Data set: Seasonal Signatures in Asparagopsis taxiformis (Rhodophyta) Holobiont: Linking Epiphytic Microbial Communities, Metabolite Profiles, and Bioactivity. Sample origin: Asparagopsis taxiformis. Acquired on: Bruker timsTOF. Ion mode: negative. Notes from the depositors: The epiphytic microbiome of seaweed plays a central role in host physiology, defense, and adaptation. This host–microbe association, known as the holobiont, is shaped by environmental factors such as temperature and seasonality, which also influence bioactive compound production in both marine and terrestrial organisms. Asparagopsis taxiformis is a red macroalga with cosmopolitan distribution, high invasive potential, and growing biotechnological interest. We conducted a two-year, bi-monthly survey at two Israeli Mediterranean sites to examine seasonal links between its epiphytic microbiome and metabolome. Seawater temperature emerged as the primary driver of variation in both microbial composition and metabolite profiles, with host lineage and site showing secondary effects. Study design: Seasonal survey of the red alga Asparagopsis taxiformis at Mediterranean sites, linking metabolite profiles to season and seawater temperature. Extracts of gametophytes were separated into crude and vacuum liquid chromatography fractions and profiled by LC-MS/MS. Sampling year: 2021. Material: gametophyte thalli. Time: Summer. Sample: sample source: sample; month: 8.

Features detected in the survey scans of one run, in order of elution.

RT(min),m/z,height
0.24,172.9577,1.2e3
0.30,100.9858,1.4e3
0.30,158.9439,1.3e3
0.44,115.0036,3.9e3
0.44,161.0456,2.8e3
0.48,434.9277,5.4e3
0.48,438.9240,5.3e3
0.48,224.0234,4.7e3
0.48,358.8441,4.4e3
0.48,119.0351,2.9e3
0.48,259.9799,2.7e3
0.50,189.0770,5.3e3
0.50,117.0559,4.9e3
0.50,286.8189,4.9e3
0.50,284.8210,4.8e3
0.50,166.0178,4.3e3
0.50,348.8220,3.6e3
0.50,117.0193,3.1e3
0.50,199.0242,3.1e3
0.50,181.0101,2.3e3
0.53,392.8118,5.5e3
0.53,335.0963,5.3e3
0.53,238.8847,4.8e3
0.53,330.8092,4.7e3
0.53,355.0014,4.2e3
0.53,332.8070,4.2e3
0.53,356.9992,3.8e3
0.53,295.1042,3.6e3
0.53,135.0308,3.6e3
0.53,199.0614,3.6e3
0.53,358.7385,3.5e3
0.53,360.7355,2.9e3
0.56,220.9304,5.1e3
0.56,112.9382,2.9e3
0.59,178.9782,4.0e3
0.59,269.0135,4.0e3
0.59,390.6619,3.1e3
0.59,344.0395,3.0e3
0.59,345.0359,2.6e3
0.59,236.9082,2.4e3
